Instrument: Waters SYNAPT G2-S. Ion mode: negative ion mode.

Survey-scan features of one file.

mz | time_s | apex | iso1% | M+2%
529.064 | 297 | 2.4e2 | - | -
273.007 | 297 | 2.2e2 | - | -
240.124 | 299 | 2.9e3 | - | -
273.170 | 299 | 6.3e2 | - | -
218.905 | 299 | 3.6e2 | - | -
389.123 | 299 | 3.4e2 | - | -
265.106 | 299 | 3.3e2 | - | -
270.828 | 299 | 3.0e2 | - | -
371.132 | 299 | 3.0e2 | - | -
368.116 | 299 | 2.5e2 | - | -
243.123 | 300 | 2.0e3 | - | -
199.097 | 300 | 1.8e3 | - | -
361.148 | 300 | 1.8e3 | - | -
429.209 | 300 | 7.3e2 | - | -
135.082 | 300 | 5.3e2 | - | -
238.892 | 300 | 5.2e2 | - | -
341.025 | 300 | 2.8e2 | - | -
387.200 | 301 | 3.4e3 | 23 | -
223.061 | 301 | 3.1e3 | 15 | -
221.079 | 301 | 1.2e3 | - | -
255.065 | 301 | 1.0e3 | 27 | -
443.064 | 301 | 1.0e3 | - | -
221.117 | 301 | 6.5e2 | - | -
245.043 | 301 | 5.5e2 | - | -
343.009 | 301 | 4.9e2 | - | -
179.071 | 301 | 4.6e2 | - | -
391.101 | 301 | 4.3e2 | - | -
417.211 | 301 | 2.8e2 | - | -
385.184 | 302 | 2.0e3 | 26 | -
268.155 | 302 | 1.5e3 | 18 | -
381.227 | 302 | 6.8e2 | - | -
186.114 | 302 | 6.7e2 | - | -
379.042 | 302 | 5.0e2 | - | -
238.891 | 302 | 4.9e2 | - | -
507.148 | 302 | 3.4e2 | - | -
260.097 | 303 | 2.2e3 | 14 | -
461.069 | 303 | 1.3e3 | 19 | -
215.107 | 303 | 1.2e3 | - | -
483.102 | 303 | 4.3e2 | - | -
227.107 | 304 | 8.0e2 | - | -
457.073 | 304 | 5.5e2 | - | -
305.063 | 304 | 3.8e2 | - | -
376.142 | 304 | 3.5e2 | - | -
507.110 | 304 | 3.3e2 | - | -
380.045 | 304 | 2.8e2 | - | -
261.097 | 304 | 2.7e2 | - | -
483.096 | 304 | 2.7e2 | - | -
284.150 | 305 | 1.1e3 | - | -
245.118 | 305 | 8.9e2 | - | -
336.857 | 305 | 4.6e2 | - | -
347.184 | 305 | 4.1e2 | - | -
409.144 | 305 | 3.8e2 | - | -
425.143 | 305 | 3.2e2 | - | -
286.164 | 305 | 2.8e2 | - | -
269.137 | 305 | 2.6e2 | - | -
256.155 | 306 | 3.4e3 | - | -
197.083 | 306 | 5.1e2 | - | -
208.053 | 306 | 3.7e2 | - | -
393.156 | 306 | 3.6e2 | - | -
432.222 | 306 | 3.6e2 | - | -
285.134 | 306 | 2.8e2 | - | -
230.996 | 306 | 2.3e2 | - | -
387.110 | 307 | 7.7e2 | - | -
525.266 | 307 | 3.3e2 | - | -
260.987 | 307 | 2.6e2 | - | -
324.140 | 307 | 2.4e2 | - | -
456.154 | 308 | 8.9e2 | 28 | -
252.041 | 308 | 2.6e2 | - | -
196.052 | 308 | 2.6e2 | - | -
266.139 | 310 | 2.6e3 | 20 | -
330.840 | 310 | 7.3e2 | - | -
209.060 | 310 | 5.2e2 | - | -
135.009 | 310 | 5.1e2 | - | -
225.054 | 310 | 4.9e2 | - | -
381.151 | 310 | 3.6e2 | - | -
333.716 | 310 | 2.8e2 | - | -
386.087 | 310 | 2.8e2 | - | -
333.612 | 310 | 2.3e2 | - | -
136.922 | 310 | 2.2e2 | - | -
379.141 | 311 | 1.2e3 | 22 | -
223.040 | 311 | 7.0e2 | - | -
215.001 | 312 | 8.8e2 | - | -
265.143 | 312 | 7.5e2 | - | -
195.045 | 312 | 5.2e2 | - | -
315.101 | 312 | 2.5e2 | - | -
271.154 | 312 | 2.3e2 | - | -
452.953 | 313 | 1.1e3 | 23 | -
361.184 | 313 | 1.0e3 | - | -
262.111 | 313 | 8.0e2 | - | -
285.075 | 313 | 7.5e2 | 27 | -
240.123 | 313 | 7.0e2 | - | -
364.142 | 313 | 2.5e2 | - | -
581.134 | 313 | 2.5e2 | - | -
333.760 | 313 | 2.4e2 | - | -
203.128 | 314 | 3.2e3 | - | -
483.173 | 314 | 2.1e3 | - | -
448.215 | 314 | 1.2e3 | - | -
199.097 | 314 | 9.0e2 | - | -
351.016 | 314 | 8.4e2 | - | -
247.838 | 314 | 7.3e2 | - | -
503.117 | 314 | 6.8e2 | - | -
333.630 | 314 | 2.6e2 | - | -
696.171 | 314 | 2.4e2 | - | -
243.160 | 314 | 2.3e2 | - | -
429.174 | 314 | 2.2e2 | - | -
603.119 | 314 | 2.2e2 | - | -
221.080 | 314 | 2.2e2 | - | -
452.192 | 315 | 2.7e3 | 21 | -
365.031 | 315 | 2.7e3 | 19 | 8
336.006 | 315 | 1.4e3 | 17 | -
550.157 | 315 | 6.1e2 | 30 | -
186.929 | 315 | 5.0e2 | - | -
291.090 | 315 | 4.7e2 | - | -
451.154 | 315 | 4.6e2 | - | -
443.189 | 315 | 3.7e2 | - | -
333.700 | 315 | 3.2e2 | - | -
462.960 | 315 | 3.0e2 | - | -
171.102 | 315 | 2.7e2 | - | -
391.194 | 316 | 1.1e3 | - | -
200.129 | 316 | 4.3e2 | - | -
193.035 | 316 | 4.2e2 | - | -
572.141 | 316 | 3.4e2 | - | -
224.047 | 317 | 6.2e2 | - | -
320.151 | 317 | 4.0e2 | - | -
352.823 | 317 | 3.8e2 | - | -
290.106 | 317 | 3.0e2 | - | -
322.096 | 317 | 2.5e2 | - | -
355.138 | 318 | 1.7e3 | 17 | -
284.149 | 318 | 1.6e3 | - | -
475.086 | 318 | 4.5e2 | - | -
493.131 | 318 | 2.8e2 | - | -
136.892 | 318 | 2.4e2 | - | -
334.132 | 319 | 7.0e2 | - | -
429.210 | 319 | 6.2e2 | - | -
435.219 | 319 | 5.3e2 | - | -
196.885 | 319 | 4.9e2 | - | -
278.139 | 319 | 3.8e2 | - | -
256.155 | 320 | 8.0e2 | - | -
232.874 | 320 | 6.5e2 | - | -
238.891 | 320 | 4.6e2 | - | -
373.184 | 320 | 4.6e2 | - | -
218.904 | 320 | 3.0e2 | - | -
339.107 | 322 | 1.2e3 | - | -
473.141 | 322 | 1.0e3 | - | -
245.138 | 322 | 4.6e2 | - | -
334.129 | 322 | 4.3e2 | - | -
282.135 | 322 | 3.7e2 | - | -
266.139 | 323 | 1.8e3 | 18 | -
180.912 | 323 | 1.4e3 | - | -
270.134 | 323 | 8.5e2 | - | -
263.128 | 323 | 6.7e2 | - | -
278.879 | 323 | 5.4e2 | - | -
345.153 | 323 | 3.1e2 | - | -
374.804 | 323 | 2.8e2 | - | -
306.062 | 324 | 9.8e2 | - | -
254.856 | 324 | 6.6e2 | - | -
531.074 | 324 | 4.8e2 | - | -
571.036 | 324 | 4.5e2 | - | -
431.226 | 324 | 2.7e2 | - | -
316.069 | 324 | 2.5e2 | - | -
276.846 | 324 | 2.5e2 | - | -
375.164 | 324 | 2.3e2 | - | -
473.068 | 325 | 3.1e3 | 20 | 11
433.111 | 325 | 2.9e3 | 16 | -
449.105 | 325 | 1.7e3 | 24 | -
297.039 | 325 | 1.3e3 | 20 | -
495.049 | 325 | 4.8e2 | - | -
218.978 | 325 | 4.6e2 | - | -
593.016 | 325 | 4.4e2 | - | -
259.096 | 325 | 4.2e2 | - | -
482.966 | 325 | 3.5e2 | - | -
323.076 | 325 | 3.5e2 | - | -
273.075 | 326 | 5.2e2 | - | -
260.872 | 326 | 4.5e2 | - | -
223.040 | 326 | 3.1e2 | - | -
421.110 | 326 | 2.8e2 | - | -
216.909 | 327 | 2.9e3 | - | -
299.054 | 327 | 1.8e3 | 15 | -
251.095 | 327 | 7.8e2 | - | -
337.036 | 327 | 7.5e2 | - | -
323.196 | 327 | 5.3e2 | - | -
194.927 | 327 | 5.2e2 | - | -
253.144 | 327 | 4.2e2 | - | -
226.917 | 327 | 2.4e2 | - | -
366.024 | 328 | 4.3e2 | - | -
226.018 | 328 | 2.5e2 | - | -
439.158 | 329 | 2.7e3 | 30 | -
201.113 | 329 | 1.3e3 | - | -
454.961 | 329 | 3.0e2 | - | -
461.140 | 329 | 2.9e2 | - | -
137.098 | 329 | 2.5e2 | - | -
221.079 | 330 | 2.8e3 | 8 | -
319.044 | 330 | 1.4e3 | - | -
381.098 | 330 | 1.3e3 | 23 | -
473.142 | 330 | 1.0e3 | - | -
491.026 | 330 | 5.8e2 | - | -
356.993 | 330 | 4.9e2 | - | -
559.106 | 330 | 4.2e2 | - | -
341.029 | 330 | 4.0e2 | - | -
285.168 | 330 | 3.4e2 | - | -
441.170 | 330 | 2.7e2 | - | -
295.129 | 330 | 2.4e2 | - | -
366.012 | 330 | 2.3e2 | - | -
255.065 | 331 | 3.4e3 | 7 | -
410.125 | 331 | 2.1e3 | - | -
527.078 | 331 | 8.2e2 | 29 | -
377.179 | 331 | 7.5e2 | - | -
417.210 | 331 | 3.2e2 | - | -
336.861 | 331 | 2.7e2 | - | -
152.895 | 331 | 2.3e2 | - | -
355.138 | 331 | 2.2e2 | - | -
211.043 | 332 | 2.9e3 | - | -
360.110 | 332 | 7.1e2 | - | -
277.001 | 332 | 3.7e2 | - | -
271.116 | 332 | 3.5e2 | - | -
395.024 | 332 | 2.8e2 | - | -
251.129 | 332 | 2.5e2 | - | -
479.106 | 332 | 2.5e2 | - | -
387.163 | 334 | 1.2e3 | - | -
240.042 | 334 | 9.5e2 | 17 | -
511.051 | 334 | 3.7e2 | - | -
427.194 | 334 | 3.5e2 | - | -
379.139 | 334 | 3.5e2 | - | -
415.195 | 334 | 2.8e2 | - | -
577.245 | 334 | 2.6e2 | - | -
287.022 | 334 | 2.3e2 | - | -
243.123 | 335 | 1.0e3 | - | -
482.962 | 335 | 5.2e2 | - | -
196.887 | 335 | 4.0e2 | - | -
273.169 | 335 | 3.3e2 | - | -
225.112 | 335 | 3.2e2 | - | -
379.032 | 335 | 2.9e2 | - | -
199.134 | 335 | 2.2e2 | - | -
268.036 | 336 | 2.8e3 | 24 | -
301.128 | 336 | 2.7e3 | - | -
116.035 | 336 | 1.2e3 | - | -
212.046 | 336 | 4.4e2 | - | -
187.097 | 336 | 3.2e2 | - | -
405.172 | 336 | 3.1e2 | - | -
242.139 | 337 | 3.3e3 | - | -
459.089 | 337 | 1.3e3 | - | -
270.134 | 337 | 8.6e2 | - | -
453.172 | 337 | 4.4e2 | - | -
291.091 | 337 | 3.6e2 | - | -
384.168 | 337 | 3.3e2 | - | -
239.093 | 337 | 2.7e2 | - | -
196.097 | 338 | 1.9e3 | - | -
301.070 | 338 | 1.6e3 | 15 | -
397.146 | 338 | 1.3e3 | - | -
371.205 | 338 | 1.1e3 | - | -
447.126 | 338 | 9.2e2 | - | -
505.131 | 338 | 8.0e2 | - | -
413.179 | 338 | 7.4e2 | - | -
473.130 | 338 | 7.2e2 | - | -
218.996 | 338 | 3.5e2 | - | -
163.040 | 338 | 2.6e2 | - | -
541.027 | 338 | 2.4e2 | - | -
395.024 | 338 | 2.2e2 | - | -
267.065 | 339 | 1.8e3 | - | -
175.025 | 339 | 1.2e3 | - | -
563.042 | 339 | 9.4e2 | - | -
511.080 | 339 | 9.0e2 | - | -
395.169 | 339 | 8.4e2 | 37 | -
113.024 | 339 | 6.8e2 | - | -
336.024 | 339 | 5.9e2 | - | -
477.136 | 339 | 5.6e2 | - | -
255.055 | 339 | 3.4e2 | - | -
373.148 | 339 | 2.7e2 | - | -
541.061 | 340 | 1.3e3 | - | -
245.139 | 340 | 1.2e3 | - | -
431.225 | 340 | 8.4e2 | - | -
252.042 | 340 | 8.1e2 | - | -
229.143 | 340 | 4.1e2 | - | -
121.029 | 340 | 3.6e2 | - | -
452.190 | 340 | 2.8e2 | - | -
318.061 | 341 | 2.1e3 | - | -
232.994 | 341 | 1.2e3 | - | -
266.100 | 341 | 1.2e3 | - | -
298.038 | 341 | 6.9e2 | - | -
166.087 | 341 | 6.0e2 | - | -
328.069 | 341 | 5.6e2 | - | -
299.185 | 341 | 5.5e2 | - | -
200.986 | 341 | 5.3e2 | - | -
373.184 | 341 | 4.4e2 | - | -
306.135 | 341 | 4.2e2 | - | -
372.146 | 341 | 3.3e2 | - | -
179.883 | 341 | 3.1e2 | - | -
395.032 | 341 | 2.9e2 | - | -
349.086 | 341 | 2.8e2 | - | -
267.122 | 341 | 2.8e2 | - | -
234.990 | 341 | 2.7e2 | - | -
547.071 | 342 | 3.3e3 | - | -
373.126 | 342 | 3.0e3 | - | -
221.079 | 342 | 2.7e3 | - | -
471.087 | 342 | 1.6e3 | - | -
273.076 | 342 | 1.1e3 | - | -
509.035 | 342 | 1.0e3 | 23 | -
415.185 | 342 | 7.9e2 | - | -
280.117 | 342 | 6.5e2 | - | -
401.141 | 342 | 5.8e2 | - | -
527.045 | 342 | 3.7e2 | - | -
485.069 | 342 | 3.7e2 | - | -
285.133 | 343 | 2.2e3 | - | -
479.099 | 343 | 1.5e3 | - | -
427.157 | 343 | 1.4e3 | - | -
385.148 | 343 | 1.1e3 | - | -
230.139 | 343 | 7.3e2 | - | -
241.144 | 343 | 6.2e2 | - | -
259.994 | 343 | 4.9e2 | - | -
269.139 | 343 | 4.6e2 | - | -
371.080 | 343 | 3.5e2 | - | -
191.019 | 343 | 3.5e2 | - | -
429.166 | 343 | 3.0e2 | - | -
297.169 | 343 | 3.0e2 | - | -
463.121 | 344 | 2.4e3 | - | -
266.139 | 344 | 7.4e2 | - | -
284.149 | 344 | 4.8e2 | - | -
364.995 | 344 | 4.6e2 | - | -
251.127 | 344 | 4.2e2 | - | -
298.127 | 344 | 3.8e2 | - | -
187.006 | 344 | 2.5e2 | - | -
229.017 | 346 | 3.2e3 | 12 | -
371.132 | 346 | 1.2e3 | - | -
473.106 | 346 | 1.2e3 | - | -
197.117 | 346 | 1.0e3 | - | -
222.077 | 346 | 9.4e2 | - | -
469.114 | 346 | 9.1e2 | 21 | 30
287.106 | 346 | 9.0e2 | 24 | -
401.176 | 346 | 8.4e2 | - | -
385.146 | 346 | 6.3e2 | - | -
541.097 | 346 | 5.5e2 | - | -
261.006 | 346 | 5.3e2 | - | -
149.061 | 346 | 5.2e2 | - | -
361.222 | 346 | 4.0e2 | - | -
376.142 | 346 | 3.5e2 | - | -
379.171 | 346 | 3.3e2 | - | -
280.972 | 346 | 3.1e2 | - | -
621.105 | 346 | 3.0e2 | - | -
282.142 | 346 | 2.3e2 | - | -
358.131 | 347 | 2.6e3 | 28 | -
525.029 | 347 | 1.4e3 | - | -
443.186 | 347 | 8.8e2 | - | -
439.160 | 347 | 8.2e2 | - | -
311.113 | 347 | 6.4e2 | - | -
395.078 | 347 | 2.7e2 | - | -
363.164 | 348 | 1.8e3 | - | -
429.209 | 348 | 1.3e3 | 30 | -
359.169 | 348 | 1.0e3 | - | -
459.222 | 348 | 9.6e2 | - | -
243.123 | 348 | 5.7e2 | - | -
231.033 | 348 | 5.5e2 | - | -
373.148 | 348 | 5.4e2 | - | -
639.150 | 348 | 5.4e2 | 41 | -
529.066 | 348 | 3.7e2 | - | -
195.047 | 348 | 3.3e2 | - | -
271.154 | 349 | 1.3e3 | - | -
287.186 | 349 | 8.9e2 | - | -
255.159 | 349 | 5.1e2 | - | -
361.181 | 349 | 4.1e2 | - | -
514.070 | 349 | 3.9e2 | - | -
307.135 | 349 | 2.5e2 | - | -
391.195 | 350 | 2.2e3 | 30 | -
429.172 | 350 | 1.6e3 | - | -
270.134 | 350 | 1.3e3 | - | -
423.163 | 350 | 9.3e2 | - | -
442.146 | 350 | 8.5e2 | - | -
833.333 | 350 | 5.6e2 | - | -
385.184 | 350 | 5.4e2 | - | -
579.108 | 350 | 4.7e2 | - | -
526.034 | 350 | 4.3e2 | - | -
541.024 | 350 | 4.2e2 | - | -
345.154 | 350 | 4.0e2 | - | -
225.112 | 350 | 2.9e2 | - | -
208.098 | 350 | 2.9e2 | - | -
172.098 | 350 | 2.7e2 | - | -
460.220 | 350 | 2.7e2 | - | -
225.149 | 350 | 2.6e2 | - | -
431.225 | 351 | 1.2e3 | - | -
452.953 | 351 | 8.0e2 | 18 | -
433.223 | 351 | 5.9e2 | - | -
401.141 | 351 | 5.0e2 | - | -
253.143 | 351 | 4.9e2 | - | -
539.169 | 351 | 4.3e2 | - | -
355.098 | 351 | 3.3e2 | - | -
421.155 | 351 | 3.1e2 | - | -
371.112 | 351 | 2.6e2 | - | -
411.974 | 351 | 2.4e2 | - | -
318.062 | 352 | 2.8e3 | - | -
321.060 | 352 | 2.4e3 | - | -
477.137 | 352 | 1.8e3 | - | -
287.149 | 352 | 1.8e3 | - | -
245.139 | 352 | 1.6e3 | - | -
563.265 | 352 | 1.5e3 | - | -
491.118 | 352 | 1.5e3 | - | -
301.037 | 352 | 1.3e3 | - | -
239.068 | 352 | 1.1e3 | - | -
354.987 | 352 | 1.1e3 | - | -
273.170 | 352 | 1.1e3 | - | -
335.014 | 352 | 1.1e3 | - | -
285.065 | 352 | 1.1e3 | - | -
